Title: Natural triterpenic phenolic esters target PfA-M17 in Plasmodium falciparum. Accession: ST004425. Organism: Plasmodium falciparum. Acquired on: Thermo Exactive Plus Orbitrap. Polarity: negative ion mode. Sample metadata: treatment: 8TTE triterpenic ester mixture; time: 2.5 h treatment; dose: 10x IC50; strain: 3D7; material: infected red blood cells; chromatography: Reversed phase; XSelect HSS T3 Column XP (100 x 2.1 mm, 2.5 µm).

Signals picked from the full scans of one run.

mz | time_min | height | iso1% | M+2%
400.306 | 18.85 | 1.2e6 | 22 | -
319.215 | 18.85 | 9.9e5 | - | -
255.171 | 18.85 | 8.8e5 | - | -
452.301 | 18.85 | 8.3e5 | - | -
510.390 | 18.85 | 7.3e5 | 35 | -
382.259 | 18.85 | 7.1e5 | - | -
396.275 | 18.85 | 6.1e5 | - | -
368.244 | 18.86 | 2.3e6 | 25 | -
360.292 | 18.86 | 1.5e6 | 19 | -
479.385 | 18.86 | 1.0e6 | 30 | -
471.307 | 18.86 | 8.9e5 | - | -
428.301 | 18.86 | 8.5e5 | - | -
398.254 | 18.86 | 7.3e5 | - | -
388.270 | 18.87 | 5.1e6 | 22 | -
422.291 | 18.87 | 2.1e6 | 25 | -
426.322 | 18.87 | 1.5e6 | 25 | -
438.286 | 18.87 | 1.0e6 | 27 | -
437.302 | 18.87 | 1.0e6 | 25 | -
439.353 | 18.87 | 8.9e5 | 23 | -
567.243 | 18.87 | 7.6e5 | 71 | -
398.291 | 18.87 | 6.9e5 | - | -
352.249 | 18.88 | 5.0e6 | 24 | -
298.166 | 18.88 | 4.4e6 | 17 | -
424.306 | 18.88 | 3.9e6 | 28 | -
439.317 | 18.88 | 3.2e6 | 26 | -
354.264 | 18.88 | 2.6e6 | 20 | -
305.173 | 18.88 | 1.7e6 | 17 | -
368.280 | 18.88 | 1.3e6 | - | -
394.296 | 18.88 | 1.0e6 | 24 | -
356.280 | 18.88 | 7.8e5 | - | -
408.275 | 18.89 | 2.3e6 | 22 | -
399.286 | 18.89 | 2.0e6 | 24 | -
281.187 | 18.89 | 1.2e6 | - | -
315.192 | 18.89 | 1.0e6 | - | -
619.642 | 18.89 | 6.7e5 | 62 | -
411.322 | 18.89 | 5.7e5 | - | -
583.432 | 18.89 | 5.2e5 | - | -
336.194 | 18.90 | 8.3e5 | - | -
299.186 | 18.90 | 5.8e5 | - | -
617.437 | 18.90 | 5.3e5 | - | -
342.301 | 18.91 | 5.4e6 | 22 | -
543.364 | 18.91 | 3.1e6 | 27 | -
409.307 | 18.91 | 2.2e6 | 26 | -
293.187 | 18.91 | 1.5e6 | 21 | -
440.301 | 18.91 | 1.3e6 | 25 | -
482.359 | 18.91 | 1.2e6 | 30 | -
599.427 | 18.91 | 9.5e5 | 33 | -
496.375 | 18.91 | 6.7e5 | - | -
386.291 | 18.91 | 5.6e5 | - | -
601.479 | 18.91 | 5.5e5 | - | -
352.189 | 18.91 | 3.8e6 | 17 | 32
291.184 | 18.91 | 2.4e6 | 15 | 31
254.212 | 18.91 | 1.0e6 | - | -
557.380 | 18.91 | 1.0e6 | 25 | -
327.228 | 18.92 | 5.4e6 | 17 | -
267.207 | 18.92 | 1.5e6 | 17 | -
384.258 | 18.92 | 8.8e5 | - | -
404.265 | 18.92 | 5.2e5 | - | -
410.291 | 18.93 | 5.3e6 | 24 | -
282.171 | 18.93 | 4.2e6 | 16 | -
384.275 | 18.93 | 1.9e6 | 21 | 71
297.170 | 18.93 | 1.6e6 | 18 | -
266.212 | 18.93 | 7.7e5 | - | -
471.380 | 18.93 | 5.9e5 | - | -
255.207 | 18.94 | 3.6e6 | 17 | -
324.181 | 18.94 | 8.2e5 | - | -
553.458 | 18.94 | 6.9e5 | 33 | -
551.406 | 18.94 | 6.3e5 | - | -
267.171 | 18.94 | 5.9e5 | - | -
495.343 | 18.95 | 2.9e6 | 28 | -
308.259 | 18.95 | 2.9e6 | 22 | -
384.239 | 18.95 | 2.5e6 | 22 | -
565.385 | 18.95 | 1.5e6 | 28 | -
567.401 | 18.95 | 9.8e5 | 27 | -
306.165 | 18.95 | 8.7e5 | - | -
469.364 | 18.95 | 6.8e5 | - | -
304.212 | 18.95 | 5.7e5 | - | -
338.270 | 18.96 | 3.7e6 | 22 | -
304.168 | 18.96 | 2.8e6 | - | -
264.196 | 18.96 | 2.4e6 | 17 | -
553.422 | 18.96 | 8.3e5 | - | -
581.489 | 18.96 | 7.8e5 | - | -
607.468 | 18.96 | 6.0e5 | - | -
346.240 | 18.97 | 9.2e5 | - | -
368.316 | 18.98 | 1.6e6 | 27 | -
389.244 | 18.98 | 9.8e5 | - | -
412.306 | 18.98 | 9.3e5 | - | -
299.197 | 18.98 | 8.1e5 | - | -
424.343 | 18.98 | 6.0e5 | - | -
335.197 | 18.98 | 5.6e5 | - | -
299.233 | 18.99 | 2.8e6 | 19 | -
313.165 | 18.99 | 2.4e6 | 17 | -
526.385 | 18.99 | 1.2e6 | 31 | -
279.160 | 18.99 | 6.5e5 | - | -
511.374 | 19.00 | 4.2e6 | - | -
334.250 | 19.00 | 1.8e6 | 22 | 15
415.281 | 19.00 | 1.4e6 | 25 | -
443.348 | 19.00 | 6.9e5 | - | -
569.380 | 19.00 | 6.7e5 | - | -
598.443 | 19.00 | 5.9e5 | - | -
328.285 | 19.01 | 4.6e6 | 20 | -
329.244 | 19.01 | 3.3e6 | 20 | -
542.417 | 19.01 | 3.0e6 | 33 | -
335.210 | 19.01 | 2.9e6 | 14 | 31
935.224 | 19.01 | 2.8e6 | 53 | 17
467.108 | 19.01 | 2.0e6 | 56 | -
525.390 | 19.01 | 1.4e6 | - | -
310.191 | 19.01 | 5.4e5 | - | -
577.432 | 19.01 | 5.4e5 | - | -
512.406 | 19.01 | 5.3e5 | - | -
469.328 | 19.02 | 2.3e6 | 26 | -
498.391 | 19.02 | 2.2e6 | 27 | -
610.443 | 19.02 | 1.7e6 | 34 | -
304.193 | 19.02 | 1.5e6 | 34 | -
380.207 | 19.02 | 9.9e5 | - | -
459.344 | 19.02 | 8.9e5 | - | -
526.422 | 19.02 | 6.2e5 | - | -
281.223 | 19.03 | 2.3e6 | 20 | -
319.215 | 19.03 | 1.6e6 | - | -
278.152 | 19.03 | 1.3e6 | - | -
348.200 | 19.03 | 1.3e6 | - | -
294.171 | 19.04 | 2.8e6 | 20 | -
346.178 | 19.04 | 2.4e6 | 18 | 30
566.416 | 19.04 | 2.2e6 | 33 | -
537.354 | 19.04 | 1.8e6 | 29 | -
523.374 | 19.04 | 1.2e6 | 33 | -
416.226 | 19.04 | 1.2e6 | - | -
371.223 | 19.04 | 1.2e6 | 21 | 86
591.401 | 19.04 | 9.3e5 | 34 | -
489.354 | 19.04 | 8.5e5 | - | -
347.204 | 19.04 | 6.8e5 | - | -
609.411 | 19.04 | 6.3e5 | - | -
636.259 | 19.04 | 6.2e5 | 68 | -
415.230 | 19.04 | 5.8e5 | - | -
594.448 | 19.04 | 5.4e5 | - | -
372.219 | 19.05 | 5.1e6 | 20 | -
579.401 | 19.05 | 2.9e6 | 32 | -
381.275 | 19.05 | 2.3e6 | 22 | -
357.275 | 19.05 | 2.2e6 | 22 | -
512.378 | 19.05 | 1.2e6 | - | -
250.217 | 19.05 | 1.1e6 | - | -
593.416 | 19.05 | 1.1e6 | 28 | -
557.380 | 19.05 | 1.1e6 | 31 | -
315.180 | 19.05 | 1.1e6 | - | -
555.364 | 19.05 | 1.0e6 | 33 | -
607.396 | 19.05 | 9.8e5 | 35 | -
595.432 | 19.05 | 8.1e5 | - | -
527.406 | 19.05 | 8.0e5 | 30 | -
543.401 | 19.05 | 7.5e5 | - | -
499.375 | 19.05 | 7.2e5 | - | -
611.427 | 19.05 | 6.9e5 | - | -
320.199 | 19.05 | 6.2e5 | - | -
634.443 | 19.05 | 5.9e5 | - | -
285.218 | 19.05 | 1.6e6 | - | -
623.499 | 19.05 | 1.2e6 | 40 | -
555.473 | 19.05 | 1.1e6 | 36 | -
344.207 | 19.05 | 8.8e5 | - | -
374.308 | 19.06 | 3.8e6 | 22 | -
332.244 | 19.06 | 1.7e6 | 20 | -
346.259 | 19.06 | 1.4e6 | 22 | -
623.390 | 19.06 | 1.1e6 | 32 | -
647.709 | 19.06 | 5.8e5 | 93 | -
539.370 | 19.07 | 2.3e6 | 30 | -
581.380 | 19.07 | 1.4e6 | 34 | -
294.207 | 19.07 | 1.2e6 | - | -
373.311 | 19.07 | 8.5e5 | - | -
568.395 | 19.07 | 6.2e5 | - | -
341.196 | 19.08 | 1.9e6 | 18 | -
529.385 | 19.08 | 6.7e5 | - | -
344.244 | 19.09 | 4.8e6 | 20 | -
471.343 | 19.09 | 2.5e6 | 28 | -
541.458 | 19.09 | 1.3e6 | 34 | -
384.258 | 19.09 | 1.1e6 | - | -
605.416 | 19.09 | 1.0e6 | - | -
273.170 | 19.09 | 9.3e5 | - | -
385.234 | 19.09 | 6.0e5 | - | -
314.233 | 19.10 | 1.7e6 | 22 | -
537.390 | 19.10 | 1.6e6 | 24 | -
455.312 | 19.10 | 1.2e6 | 26 | -
538.385 | 19.10 | 1.1e6 | - | -
264.137 | 19.10 | 8.9e5 | - | -
418.206 | 19.10 | 7.3e5 | - | -
607.505 | 19.10 | 6.2e5 | - | -
541.349 | 19.11 | 1.1e6 | 30 | -
608.390 | 19.11 | 9.7e5 | 34 | -
269.175 | 19.11 | 9.4e5 | - | -
582.411 | 19.11 | 7.9e5 | - | -
383.255 | 19.12 | 4.9e6 | - | -
339.228 | 19.12 | 2.6e6 | 22 | -
330.184 | 19.12 | 1.5e6 | 18 | 37
436.306 | 19.12 | 1.3e6 | 29 | -
382.259 | 19.12 | 1.2e6 | 19 | -
275.186 | 19.12 | 9.7e5 | - | -
521.359 | 19.12 | 9.3e5 | 25 | -
457.328 | 19.12 | 6.8e5 | - | -
412.270 | 19.13 | 3.2e6 | 23 | -
385.307 | 19.13 | 3.0e6 | 21 | -
399.249 | 19.13 | 1.6e6 | 24 | -
408.311 | 19.13 | 6.5e5 | - | -
262.181 | 19.13 | 6.4e5 | - | -
434.265 | 19.14 | 5.0e6 | 24 | -
266.212 | 19.14 | 4.5e6 | 16 | -
374.244 | 19.14 | 1.7e6 | - | -
458.312 | 19.14 | 1.2e6 | 25 | -
334.179 | 19.14 | 8.3e5 | - | -
509.395 | 19.14 | 7.3e5 | - | -
627.422 | 19.14 | 7.3e5 | - | -
302.189 | 19.14 | 6.8e5 | - | -
352.189 | 19.15 | 4.3e6 | 18 | 33
362.218 | 19.15 | 5.5e5 | - | -
394.223 | 19.15 | 5.5e5 | - | -
288.217 | 19.16 | 3.3e6 | 16 | -
407.255 | 19.16 | 1.9e6 | 25 | -
629.401 | 19.16 | 1.7e6 | 34 | -
404.265 | 19.16 | 6.7e5 | - | -
386.291 | 19.16 | 6.6e5 | - | -
351.205 | 19.16 | 5.4e5 | - | -
281.175 | 19.17 | 5.0e6 | 17 | -
335.210 | 19.17 | 3.3e6 | 16 | 33
601.406 | 19.17 | 3.2e6 | 30 | -
375.249 | 19.17 | 2.9e6 | 19 | -
559.395 | 19.17 | 2.7e6 | 32 | -
380.244 | 19.17 | 2.6e6 | 23 | -
542.417 | 19.17 | 2.1e6 | 26 | -
612.422 | 19.17 | 2.0e6 | 34 | -
571.395 | 19.17 | 1.9e6 | 35 | -
543.364 | 19.17 | 1.7e6 | 30 | -
331.179 | 19.17 | 1.3e6 | - | -
526.385 | 19.17 | 1.2e6 | 35 | -
513.354 | 19.17 | 8.8e5 | - | -
387.286 | 19.17 | 8.5e5 | - | -
265.144 | 19.17 | 7.8e5 | - | -
303.228 | 19.17 | 7.1e5 | - | -
381.239 | 19.17 | 6.4e5 | - | -
535.375 | 19.17 | 6.4e5 | - | -
551.406 | 19.17 | 6.3e5 | - | -
296.150 | 19.17 | 6.2e5 | - | -
584.427 | 19.18 | 2.2e6 | 35 | -
554.416 | 19.18 | 1.5e6 | 34 | -
279.207 | 19.18 | 1.1e6 | - | -
540.401 | 19.18 | 9.5e5 | - | -
327.181 | 19.18 | 8.6e5 | - | -
346.204 | 19.18 | 6.8e5 | - | -
355.224 | 19.19 | 2.6e6 | 20 | -
373.234 | 19.19 | 2.2e6 | 20 | -
370.223 | 19.19 | 1.8e6 | 20 | -
252.196 | 19.19 | 9.9e5 | - | -
550.385 | 19.19 | 9.8e5 | - | -
580.396 | 19.19 | 9.5e5 | - | -
280.228 | 19.19 | 6.5e5 | - | -
606.448 | 19.19 | 5.5e5 | - | -
318.228 | 19.19 | 2.4e6 | 20 | -
351.265 | 19.19 | 2.2e6 | 21 | -
387.241 | 19.19 | 1.4e6 | 28 | 36
664.453 | 19.19 | 8.1e5 | 38 | -
522.354 | 19.19 | 6.4e5 | - | -
387.249 | 19.20 | 6.1e5 | - | -
331.224 | 19.20 | 5.9e5 | - | -
315.192 | 19.21 | 1.9e6 | 15 | -
551.370 | 19.21 | 7.3e5 | - | -
483.725 | 19.21 | 5.2e5 | 69 | -
613.406 | 19.22 | 2.5e6 | 33 | -
592.396 | 19.22 | 2.5e6 | 34 | -
970.472 | 19.22 | 2.4e6 | 59 | 20
648.458 | 19.22 | 1.7e6 | 41 | -
594.411 | 19.22 | 1.6e6 | 36 | -
577.385 | 19.22 | 1.4e6 | 35 | -
610.406 | 19.22 | 1.2e6 | 39 | -
968.456 | 19.22 | 8.1e5 | 63 | -
555.400 | 19.22 | 6.3e5 | - | -
596.427 | 19.23 | 4.1e6 | 34 | -
380.207 | 19.23 | 1.5e6 | 19 | -
313.165 | 19.23 | 1.3e6 | - | -
552.401 | 19.23 | 9.0e5 | 33 | -
611.390 | 19.23 | 8.9e5 | - | -
568.432 | 19.23 | 5.2e5 | - | -
309.218 | 19.24 | 3.4e6 | 20 | -
402.210 | 19.24 | 2.6e6 | 15 | -
278.176 | 19.24 | 2.5e6 | 15 | -
606.411 | 19.24 | 2.3e6 | 31 | -
609.374 | 19.24 | 2.1e6 | 31 | -
609.483 | 19.24 | 1.4e6 | - | -
401.214 | 19.24 | 1.2e6 | - | -
583.396 | 19.24 | 1.2e6 | 32 | -
608.427 | 19.24 | 1.1e6 | 43 | -
622.515 | 19.24 | 9.5e5 | 48 | -
523.338 | 19.24 | 8.9e5 | - | -
624.421 | 19.24 | 8.2e5 | 40 | -
347.210 | 19.24 | 7.9e5 | - | -
331.239 | 19.24 | 7.2e5 | - | -
484.733 | 19.24 | 6.9e5 | 67 | -
620.426 | 19.24 | 6.2e5 | - | -
626.437 | 19.24 | 6.0e5 | - | -
345.195 | 19.24 | 5.9e5 | - | -
342.209 | 19.24 | 5.6e5 | - | -
663.470 | 19.24 | 5.3e5 | - | -
283.239 | 19.25 | 4.9e6 | 18 | -
358.204 | 19.25 | 4.9e6 | 19 | -
596.536 | 19.25 | 4.5e6 | 35 | -
580.432 | 19.25 | 3.7e6 | 35 | -
371.291 | 19.25 | 3.1e6 | 24 | -
373.311 | 19.25 | 2.0e6 | 21 | 82
565.385 | 19.25 | 2.0e6 | 32 | -
423.322 | 19.25 | 1.9e6 | 29 | -
610.442 | 19.25 | 1.8e6 | 32 | -
349.225 | 19.25 | 1.5e6 | - | -
313.249 | 19.25 | 1.4e6 | - | -
366.228 | 19.25 | 1.4e6 | 21 | -
607.396 | 19.25 | 1.4e6 | 30 | -
666.469 | 19.25 | 1.3e6 | 39 | -
357.207 | 19.25 | 1.1e6 | - | -
344.258 | 19.25 | 1.0e6 | - | -
661.563 | 19.25 | 9.2e5 | - | -
427.353 | 19.25 | 8.8e5 | - | -
650.436 | 19.25 | 7.9e5 | - | -
612.531 | 19.25 | 7.5e5 | 41 | -
625.588 | 19.25 | 7.1e5 | - | -
317.199 | 19.25 | 6.4e5 | - | -
564.437 | 19.25 | 6.2e5 | - | -
541.458 | 19.25 | 5.7e5 | - | -
297.217 | 19.26 | 4.9e6 | 18 | -
425.338 | 19.26 | 3.0e6 | 28 | -
384.242 | 19.26 | 2.4e6 | 20 | 34
293.176 | 19.26 | 1.5e6 | - | -
304.168 | 19.26 | 1.3e6 | - | -
351.228 | 19.26 | 9.8e5 | - | -
405.252 | 19.26 | 7.7e5 | - | -
510.390 | 19.26 | 7.0e5 | - | -
333.195 | 19.26 | 6.7e5 | - | -
264.160 | 19.26 | 5.8e5 | - | -
418.244 | 19.26 | 5.6e5 | - | -
623.499 | 19.26 | 5.4e5 | - | -
661.453 | 19.27 | 1.8e6 | 41 | -
594.448 | 19.27 | 1.5e6 | 35 | -
251.176 | 19.27 | 1.4e6 | - | -
702.516 | 19.27 | 1.2e6 | - | -
697.537 | 19.27 | 1.1e6 | 49 | -
581.489 | 19.27 | 1.1e6 | 31 | -
575.417 | 19.27 | 8.6e5 | - | -
410.290 | 19.27 | 7.8e5 | - | -
369.311 | 19.27 | 7.7e5 | - | -
368.207 | 19.27 | 7.3e5 | - | -
593.489 | 19.27 | 5.3e5 | - | -
429.296 | 19.28 | 3.4e6 | 26 | -
428.312 | 19.28 | 2.7e6 | 22 | -
339.229 | 19.28 | 2.5e6 | 17 | -
356.244 | 19.28 | 2.4e6 | - | -
372.219 | 19.28 | 1.6e6 | - | -
345.239 | 19.28 | 1.3e6 | - | -
329.196 | 19.28 | 1.3e6 | - | -
269.175 | 19.28 | 1.3e6 | - | -
659.474 | 19.28 | 8.0e5 | - | -
401.265 | 19.28 | 7.9e5 | - | -
437.338 | 19.28 | 7.9e5 | - | -
438.322 | 19.28 | 7.3e5 | - | -
373.270 | 19.29 | 4.8e6 | 22 | -
526.421 | 19.29 | 2.3e6 | 37 | -
563.406 | 19.29 | 1.7e6 | 34 | -
631.479 | 19.29 | 1.6e6 | 36 | -
569.416 | 19.29 | 1.0e6 | 29 | -
441.333 | 19.29 | 9.4e5 | - | -
564.391 | 19.29 | 6.9e5 | - | -
528.353 | 19.29 | 6.2e5 | - | -
426.322 | 19.29 | 6.0e5 | - | -
524.378 | 19.29 | 5.4e5 | - | -
358.223 | 19.30 | 2.9e6 | - | -
625.515 | 19.30 | 2.8e6 | 37 | -
567.401 | 19.30 | 2.1e6 | 31 | -
511.374 | 19.30 | 1.8e6 | 30 | -
581.416 | 19.30 | 1.7e6 | 39 | -
609.411 | 19.30 | 1.4e6 | 33 | -
386.254 | 19.30 | 1.3e6 | 28 | -
549.390 | 19.30 | 1.0e6 | 33 | -
603.437 | 19.30 | 1.0e6 | 35 | -
439.353 | 19.30 | 1.0e6 | - | -
611.427 | 19.30 | 7.3e5 | - | -
551.442 | 19.30 | 6.9e5 | - | -
497.395 | 19.30 | 5.5e5 | - | -
534.390 | 19.30 | 5.5e5 | - | -
322.274 | 19.30 | 5.3e5 | - | -
368.291 | 19.31 | 8.0e5 | - | -
440.301 | 19.31 | 5.9e5 | - | -
565.421 | 19.32 | 5.4e6 | 35 | -
372.238 | 19.32 | 1.3e6 | 21 | -
303.197 | 19.32 | 5.4e5 | - | -
304.193 | 19.33 | 2.5e6 | 13 | -
269.187 | 19.33 | 2.3e6 | 15 | -
523.374 | 19.33 | 1.9e6 | - | -
400.233 | 19.33 | 1.5e6 | - | -
567.437 | 19.33 | 1.4e6 | 29 | -
456.296 | 19.33 | 1.0e6 | - | -
329.208 | 19.33 | 8.8e5 | - | -
253.168 | 19.33 | 8.0e5 | - | -
583.468 | 19.33 | 7.9e5 | - | -
561.390 | 19.33 | 7.1e5 | - | -
471.343 | 19.33 | 6.6e5 | - | -
359.226 | 19.33 | 6.2e5 | - | -
551.406 | 19.33 | 5.7e5 | - | -
582.448 | 19.34 | 3.1e6 | 36 | -
316.249 | 19.34 | 2.4e6 | 19 | -
